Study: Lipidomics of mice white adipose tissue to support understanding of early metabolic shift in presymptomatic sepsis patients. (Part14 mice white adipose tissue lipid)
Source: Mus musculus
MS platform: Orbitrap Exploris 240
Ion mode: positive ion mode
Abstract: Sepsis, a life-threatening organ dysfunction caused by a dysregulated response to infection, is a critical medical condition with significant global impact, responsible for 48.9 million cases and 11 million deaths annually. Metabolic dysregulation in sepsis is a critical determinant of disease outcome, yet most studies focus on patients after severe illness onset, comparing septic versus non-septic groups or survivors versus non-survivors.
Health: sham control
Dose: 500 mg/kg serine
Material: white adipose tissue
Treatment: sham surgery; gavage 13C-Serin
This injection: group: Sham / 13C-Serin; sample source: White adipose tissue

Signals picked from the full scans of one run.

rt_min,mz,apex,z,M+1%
10.40,610.504,1.3e6,1,40
10.40,651.438,8.5e5,1,47
10.42,634.539,1.3e6,1,43
10.46,682.541,5.2e6,1,47
10.46,632.525,4.3e6,1,48
10.46,696.556,1.8e6,1,51
10.46,802.284,8.3e5,-,-
10.46,662.571,8.0e5,1,49
10.47,646.541,1.9e6,1,46
10.47,1104.171,1.1e6,1,98
10.47,657.520,8.3e5,-,-
10.48,403.284,4.7e6,1,29
10.49,467.446,1.2e6,-,-
10.52,656.516,4.1e6,-,-
10.52,876.267,1.6e6,-,-
10.52,427.284,1.3e6,1,41
10.52,562.520,1.3e6,-,-
10.52,855.150,1.3e6,1,76
10.52,564.534,9.1e5,-,-
10.52,927.251,8.4e5,-,-
10.52,890.283,7.9e5,1,85
10.53,817.193,4.7e6,1,77
10.53,877.268,1.5e6,1,76
10.54,864.250,3.3e6,1,57
10.54,568.494,2.6e6,1,39
10.54,744.260,8.2e5,-,-
10.55,1058.350,5.4e6,-,-
10.55,573.449,1.5e6,1,40
10.55,491.446,1.5e6,-,-
10.55,268.978,1.4e6,-,-
10.56,1020.219,2.9e6,-,-
10.56,1043.338,2.9e6,1,75
10.56,1039.315,2.1e6,-,-
10.56,225.043,8.0e5,-,-
10.57,862.251,6.7e6,1,71
10.57,386.277,1.5e6,-,-
10.57,1012.304,1.2e6,1,96
10.57,861.237,1.1e6,-,-
10.57,866.249,1.1e6,-,-
10.57,1007.288,7.8e5,-,-
10.58,999.180,2.8e6,1,95
10.58,359.028,2.1e6,1,37
10.60,1040.332,6.1e6,1,88
10.60,1059.350,2.9e6,1,42
10.60,635.443,2.8e6,1,41
10.60,965.252,2.5e6,1,46
10.60,1022.218,2.0e6,1,67
10.60,285.010,1.2e6,-,-
10.60,1000.112,1.1e6,-,-
10.60,999.115,1.1e6,-,-
10.60,848.616,9.6e5,-,-
10.61,1019.217,3.8e6,-,-
10.61,999.426,3.0e6,1,95
10.61,724.535,2.3e6,-,-
10.61,355.070,2.2e6,-,-
10.61,963.250,2.2e6,-,-
10.61,1025.301,1.8e6,-,-
10.61,203.081,1.2e6,-,-
10.61,740.556,1.1e6,-,-
10.61,212.237,8.5e5,-,-
10.61,1045.331,8.0e5,-,-
10.62,385.274,4.6e6,-,-
10.62,619.470,2.1e6,1,52
10.62,299.062,2.0e6,-,-
10.62,597.488,1.5e6,-,-
10.62,1000.462,8.8e5,-,-
10.62,841.644,7.5e5,-,-
10.63,706.496,4.6e6,-,-
10.63,710.518,3.9e6,-,-
10.63,687.442,1.0e6,-,-
10.64,1398.989,5.4e6,1,103
10.64,790.535,3.0e6,1,44
10.64,1021.216,2.8e6,-,-
10.64,203.086,2.2e6,-,-
10.64,964.253,1.9e6,-,-
10.64,778.587,1.1e6,1,39
10.64,1006.236,1.1e6,1,89
10.64,694.496,1.0e6,-,-
10.64,874.487,8.5e5,-,-
10.64,1281.917,8.2e5,-,-
10.65,750.558,5.5e6,1,59
10.65,1342.927,3.5e6,1,99
10.65,554.478,9.5e5,-,-
10.65,721.507,9.4e5,-,-
10.66,701.410,3.2e6,1,59
10.66,796.580,1.4e6,-,-
10.66,806.503,9.0e5,-,-
10.67,748.585,3.6e6,-,-
10.67,707.498,2.7e6,-,-
10.67,766.537,8.3e5,-,-
10.70,749.589,2.1e6,-,-
10.70,439.414,1.7e6,-,-
10.70,753.562,1.4e6,-,-
10.72,796.621,6.4e6,1,53
10.73,794.569,3.1e6,1,55
10.79,339.289,1.4e6,1,28
10.80,984.237,6.0e6,1,92
10.80,616.441,1.2e6,1,31
10.80,489.430,1.0e6,1,37
10.82,599.465,5.6e6,1,44
